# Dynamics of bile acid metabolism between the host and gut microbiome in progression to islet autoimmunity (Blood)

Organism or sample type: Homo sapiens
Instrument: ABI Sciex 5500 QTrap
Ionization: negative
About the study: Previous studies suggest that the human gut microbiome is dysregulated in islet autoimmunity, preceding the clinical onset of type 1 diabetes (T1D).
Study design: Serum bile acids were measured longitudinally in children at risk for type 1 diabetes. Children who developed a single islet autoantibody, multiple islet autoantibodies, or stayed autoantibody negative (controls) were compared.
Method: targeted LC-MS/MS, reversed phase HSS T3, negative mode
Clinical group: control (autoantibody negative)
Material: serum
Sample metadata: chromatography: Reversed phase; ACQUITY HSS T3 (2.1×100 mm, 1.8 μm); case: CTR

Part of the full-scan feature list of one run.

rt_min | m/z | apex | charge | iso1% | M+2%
3.30 | 106.904 | 2.4e4 | - | - | -
3.46 | 74.002 | 7.7e1 | - | - | -
3.64 | 106.904 | 1.4e2 | - | - | -
3.66 | 74.002 | 8.4e1 | - | - | -
3.92 | 74.002 | 1.4e2 | - | - | -
3.96 | 106.903 | 2.8e4 | - | - | -
3.96 | 74.002 | 4.2e1 | - | - | -
3.98 | 106.904 | 3.0e4 | - | - | -
3.98 | 106.900 | 2.9e4 | - | - | -
3.98 | 106.902 | 2.8e4 | - | - | -
4.17 | 106.905 | 2.0e3 | - | - | -
4.17 | 106.906 | 2.0e3 | - | - | -
4.19 | 106.900 | 2.0e3 | - | - | -
4.19 | 106.903 | 1.8e3 | - | - | -
4.19 | 106.902 | 1.7e3 | - | - | -
4.19 | 106.904 | 1.6e3 | - | - | -
4.35 | 74.003 | 4.0e2 | - | - | -
4.48 | 80.002 | 1.5e2 | - | - | -
4.54 | 106.900 | 1.3e2 | - | - | -
4.57 | 74.002 | 2.6e1 | - | - | -
4.72 | 106.906 | 1.0e3 | - | - | -
4.72 | 106.901 | 7.4e2 | - | - | -
4.73 | 106.905 | 8.6e2 | - | - | -
4.76 | 80.002 | 6.1e2 | - | - | -
4.82 | 80.003 | 5.1e2 | - | - | -
4.84 | 74.003 | 2.8e4 | - | - | -
4.84 | 74.004 | 2.6e4 | - | - | -
4.89 | 106.905 | 6.1e2 | - | - | -
4.89 | 106.901 | 4.7e2 | - | - | -
4.89 | 106.906 | 4.6e2 | - | - | -
5.03 | 80.002 | 6.8e2 | - | - | -
5.04 | 106.901 | 9.7e3 | - | - | -
5.06 | 106.906 | 8.7e3 | - | - | -
5.06 | 74.006 | 1.3e3 | - | - | -
5.07 | 74.005 | 1.5e3 | - | - | -
5.07 | 74.004 | 1.2e3 | - | - | -
5.17 | 74.005 | 3.1e2 | - | - | -
5.18 | 80.003 | 4.9e3 | - | - | -
5.18 | 74.007 | 3.0e2 | - | - | -
5.19 | 80.002 | 4.8e3 | - | - | -
5.27 | 106.900 | 1.8e3 | - | - | -
5.31 | 106.901 | 6.5e4 | - | - | -
5.31 | 106.907 | 6.2e4 | - | - | -
5.40 | 74.008 | 3.1e2 | - | - | -
5.40 | 74.006 | 2.6e2 | - | - | -
5.42 | 74.005 | 3.4e2 | - | - | -
5.42 | 74.007 | 2.6e2 | - | - | -
5.42 | 74.009 | 1.7e2 | - | - | -
5.43 | 74.004 | 1.9e2 | - | - | -
5.71 | 74.005 | 4.1e4 | - | - | -
5.71 | 74.009 | 3.8e4 | - | - | -
5.71 | 74.006 | 3.8e4 | - | - | -
5.71 | 74.007 | 3.8e4 | - | - | -
5.71 | 74.008 | 3.7e4 | - | - | -
5.73 | 106.900 | 7.1e2 | - | - | -
5.74 | 80.003 | 1.3e3 | - | - | -
5.77 | 106.907 | 8.0e2 | - | - | -
5.86 | 80.004 | 6.6e3 | - | - | -
5.86 | 106.900 | 4.0e3 | - | - | -
5.98 | 74.008 | 1.1e3 | - | - | -
5.98 | 74.009 | 1.1e3 | - | - | -
5.98 | 74.007 | 1.1e3 | - | - | -
6.32 | 80.004 | 6.4e2 | - | - | -
6.42 | 74.011 | 3.0e3 | - | - | -
6.42 | 74.010 | 2.9e3 | - | - | -
6.53 | 331.200 | 2.9e1 | - | - | -
6.68 | 80.004 | 4.2e2 | - | - | -
6.83 | 331.200 | 2.9e1 | - | - | -
6.89 | 74.012 | 1.8e4 | - | - | -
6.91 | 74.011 | 1.9e4 | - | - | -
6.91 | 74.010 | 1.8e4 | - | - | -
7.21 | 74.011 | 1.1e5 | - | - | -
7.21 | 74.012 | 1.1e5 | - | - | -
7.27 | 80.005 | 1.7e2 | - | - | -
7.79 | 74.003 | 1.7e4 | - | - | -
7.81 | 80.005 | 2.7e2 | - | - | -
7.94 | 74.003 | 1.2e3 | - | - | -
8.00 | 123.100 | 1.1e2 | - | - | -
8.02 | 387.201 | 1.2e3 | - | - | -
8.02 | 74.003 | 5.4e2 | - | - | -
8.16 | 74.003 | 8.9e2 | - | - | -
8.21 | 371.200 | 1.9e3 | - | - | -
8.27 | 387.200 | 5.5e1 | - | - | -
8.41 | 74.003 | 1.8e2 | - | - | -
8.56 | 123.100 | 7.9e2 | - | - | -
8.66 | 74.004 | 6.0e2 | - | - | -
8.92 | 74.004 | 2.4e2 | - | - | -
8.93 | 74.005 | 1.9e2 | - | - | -
9.02 | 74.004 | 2.1e2 | - | - | -
9.04 | 74.005 | 1.9e2 | - | - | -
9.29 | 389.200 | 3.4e2 | - | - | -
9.31 | 375.300 | 2.7e1 | - | - | -
9.36 | 74.005 | 1.4e2 | - | - | -
9.38 | 74.004 | 1.2e2 | - | - | -
9.50 | 375.301 | 3.3e1 | - | - | -
9.55 | 389.200 | 8.2e1 | - | - | -
9.84 | 389.200 | 8.0e3 | - | - | -
9.93 | 375.301 | 3.3e1 | - | - | -
10.13 | 391.305 | 2.8e3 | - | - | -
10.40 | 347.100 | 9.4e1 | - | - | -
